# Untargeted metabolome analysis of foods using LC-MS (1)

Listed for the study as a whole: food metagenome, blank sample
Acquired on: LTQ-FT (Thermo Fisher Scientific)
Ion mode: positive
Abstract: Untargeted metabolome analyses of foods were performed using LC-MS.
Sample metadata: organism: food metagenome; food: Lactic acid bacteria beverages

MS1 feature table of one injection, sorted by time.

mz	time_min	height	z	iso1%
953.590	102.44	8.1e3	-	-
706.585	102.44	7.8e3	-	-
207.159	102.48	3.4e3	-	-
744.585	102.52	1.1e4	1	59
645.591	102.52	9.3e3	-	-
761.464	102.52	8.5e3	-	-
677.019	102.52	7.7e3	-	-
789.617	102.52	4.9e3	-	-
612.515	102.52	3.3e3	-	-
937.862	102.55	1.1e4	-	-
452.395	102.55	5.4e3	-	-
413.303	102.55	4.8e3	-	-
493.302	102.55	4.7e3	-	-
590.383	102.55	3.6e3	-	-
955.858	102.59	7.5e3	-	-
834.520	102.59	5.1e3	-	-
739.568	102.59	4.9e3	-	-
654.582	102.63	1.5e4	-	-
678.255	102.63	1.5e4	-	-
685.635	102.63	1.3e4	1	54
554.465	102.63	9.3e3	-	-
406.241	102.68	7.3e3	-	-
1014.875	102.68	5.4e3	-	-
1088.328	102.68	4.6e3	-	-
663.447	102.68	4.2e3	-	-
436.308	102.68	3.9e3	-	-
695.495	102.68	3.1e3	-	-
352.321	102.71	3.0e4	1	34
892.555	102.71	9.2e3	-	-
996.608	102.71	8.6e3	-	-
364.344	102.71	5.3e3	-	-
613.182	102.75	7.1e3	-	-
908.845	102.75	3.3e3	-	-
610.185	102.78	3.6e4	1	55
383.364	102.78	1.4e4	-	-
967.406	102.78	7.2e3	-	-
268.272	102.78	4.2e3	-	-
1087.322	102.78	4.2e3	-	-
1265.149	102.78	3.9e3	-	-
346.260	102.78	3.0e3	-	-
562.950	102.82	9.1e3	-	-
1120.604	102.82	7.6e3	-	-
478.314	102.82	5.7e3	-	-
377.229	102.86	3.9e4	-	-
849.530	102.86	6.9e3	-	-
613.684	102.86	5.8e3	2	61
672.527	102.86	5.8e3	-	-
865.536	102.86	5.7e3	-	-
584.478	102.86	4.2e3	-	-
359.260	102.86	3.4e3	-	-
431.268	102.90	4.9e3	-	-
374.254	102.90	4.4e3	-	-
452.396	102.90	3.7e3	-	-
702.439	102.90	3.5e3	-	-
701.569	102.93	5.9e3	-	-
624.201	102.98	1.8e4	1	61
730.577	102.98	4.8e3	-	-
966.802	102.98	4.2e3	-	-
653.579	103.02	2.5e4	-	-
962.242	103.02	9.7e3	-	-
937.868	103.02	7.6e3	-	-
618.412	103.02	4.7e3	-	-
667.510	103.02	3.9e3	-	-
700.561	103.06	1.2e4	1	46
518.463	103.06	7.2e3	-	-
955.876	103.06	5.2e3	-	-
410.273	103.06	4.5e3	-	-
655.588	103.06	4.5e3	-	-
1087.342	103.06	3.6e3	-	-
686.548	103.10	6.8e3	-	-
540.450	103.10	4.7e3	-	-
818.522	103.10	3.7e3	-	-
747.084	103.13	8.0e3	-	-
965.801	103.13	5.2e3	-	-
922.571	103.13	5.0e3	-	-
390.250	103.13	3.8e3	-	-
520.325	103.16	6.1e3	-	-
409.201	103.16	5.8e3	-	-
802.629	103.16	5.5e3	-	-
663.455	103.16	4.4e3	-	-
777.475	103.16	3.2e3	-	-
714.584	103.19	5.7e3	-	-
700.436	103.19	4.8e3	-	-
476.290	103.19	4.5e3	-	-
431.273	103.19	4.1e3	-	-
560.319	103.23	9.1e3	-	-
440.303	103.23	6.9e3	-	-
510.437	103.23	6.5e3	-	-
790.507	103.23	5.7e3	-	-
846.061	103.23	4.9e3	-	-
686.436	103.23	4.1e3	-	-
493.296	103.23	3.6e3	-	-
728.603	103.23	3.3e3	-	-
562.950	103.26	9.7e3	-	-
790.498	103.26	8.1e3	-	-
774.485	103.26	7.8e3	-	-
966.605	103.26	4.2e3	-	-
506.297	103.26	4.0e3	-	-
821.507	103.29	5.5e3	-	-
730.561	103.29	5.2e3	-	-
546.395	103.33	4.4e3	-	-
364.234	103.33	3.0e3	-	-
656.529	103.36	8.6e3	-	-
568.485	103.36	4.7e3	-	-
572.334	103.36	4.2e3	-	-
694.497	103.40	8.3e3	-	-
776.479	103.40	7.2e3	-	-
818.510	103.40	5.3e3	-	-
670.550	103.40	4.9e3	-	-
558.319	103.40	3.7e3	-	-
964.824	103.44	1.2e4	-	-
962.240	103.44	9.1e3	-	-
717.450	103.44	5.2e3	-	-
480.276	103.44	5.0e3	-	-
341.250	103.44	4.9e3	-	-
645.590	103.44	4.7e3	-	-
540.449	103.44	4.2e3	-	-
554.312	103.44	3.4e3	-	-
967.408	103.48	8.0e3	-	-
563.831	103.48	6.5e3	-	-
538.318	103.48	4.4e3	-	-
464.285	103.48	4.3e3	-	-
422.386	103.48	3.8e3	-	-
565.886	103.48	3.4e3	-	-
646.451	103.51	6.6e3	-	-
732.464	103.51	4.3e3	-	-
642.403	103.51	4.2e3	-	-
632.438	103.54	8.4e3	-	-
642.542	103.54	6.4e3	-	-
428.250	103.54	3.0e3	-	-
758.601	103.62	6.7e3	-	-
878.554	103.62	5.8e3	-	-
440.276	103.62	4.9e3	-	-
466.411	103.62	4.7e3	-	-
392.266	103.65	1.0e4	-	-
758.609	103.65	6.8e3	-	-
436.274	103.65	5.3e3	-	-
584.482	103.65	3.9e3	-	-
394.244	103.65	3.9e3	-	-
519.210	103.68	9.7e3	-	-
967.418	103.68	7.9e3	-	-
953.583	103.68	6.8e3	-	-
657.536	103.68	3.9e3	-	-
776.487	103.72	6.7e3	-	-
1127.633	103.75	6.1e3	-	-
1122.362	103.75	5.7e3	-	-
1013.310	103.75	4.8e3	-	-
730.563	103.75	4.8e3	-	-
494.299	103.75	3.5e3	-	-
440.305	103.78	7.4e3	-	-
865.532	103.78	5.8e3	-	-
1015.326	103.78	4.1e3	-	-
536.316	103.78	3.9e3	-	-
454.284	103.82	9.6e3	-	-
490.302	103.85	3.9e3	-	-
630.383	103.85	3.3e3	-	-
420.260	103.88	4.3e3	-	-
670.421	103.88	3.7e3	-	-
378.285	103.92	6.9e3	-	-
805.490	103.92	5.6e3	-	-
542.320	103.92	5.0e3	-	-
540.457	103.92	3.9e3	-	-
642.410	103.92	3.2e3	-	-
730.458	103.95	5.8e3	-	-
761.472	103.95	5.8e3	-	-
396.260	103.95	4.2e3	-	-
616.357	103.95	4.2e3	-	-
600.361	103.95	4.1e3	-	-
612.368	103.95	3.7e3	-	-
584.493	103.95	2.9e3	-	-
802.631	103.99	6.5e3	-	-
774.481	103.99	6.3e3	-	-
1013.319	103.99	5.2e3	-	-
717.444	103.99	5.0e3	-	-
834.534	103.99	4.8e3	-	-
615.790	103.99	4.4e3	-	-
686.436	103.99	4.0e3	-	-
494.292	103.99	3.1e3	-	-
612.510	104.02	6.9e3	-	-
1124.120	104.02	5.9e3	-	-
862.536	104.02	4.1e3	-	-
937.871	104.02	3.6e3	-	-
376.270	104.02	3.6e3	-	-
424.254	104.05	6.8e3	-	-
774.598	104.09	6.6e3	-	-
452.397	104.09	3.2e3	-	-
562.950	104.13	8.1e3	-	-
472.296	104.13	6.0e3	-	-
730.575	104.13	5.8e3	-	-
542.313	104.13	4.7e3	-	-
716.558	104.17	9.4e3	-	-
694.497	104.17	8.8e3	-	-
732.462	104.17	5.4e3	-	-
1014.304	104.17	5.4e3	-	-
394.244	104.17	3.3e3	-	-
484.283	104.17	3.0e3	-	-
440.303	104.21	5.8e3	-	-
410.275	104.21	5.3e3	-	-
374.254	104.21	5.2e3	-	-
498.291	104.21	4.8e3	-	-
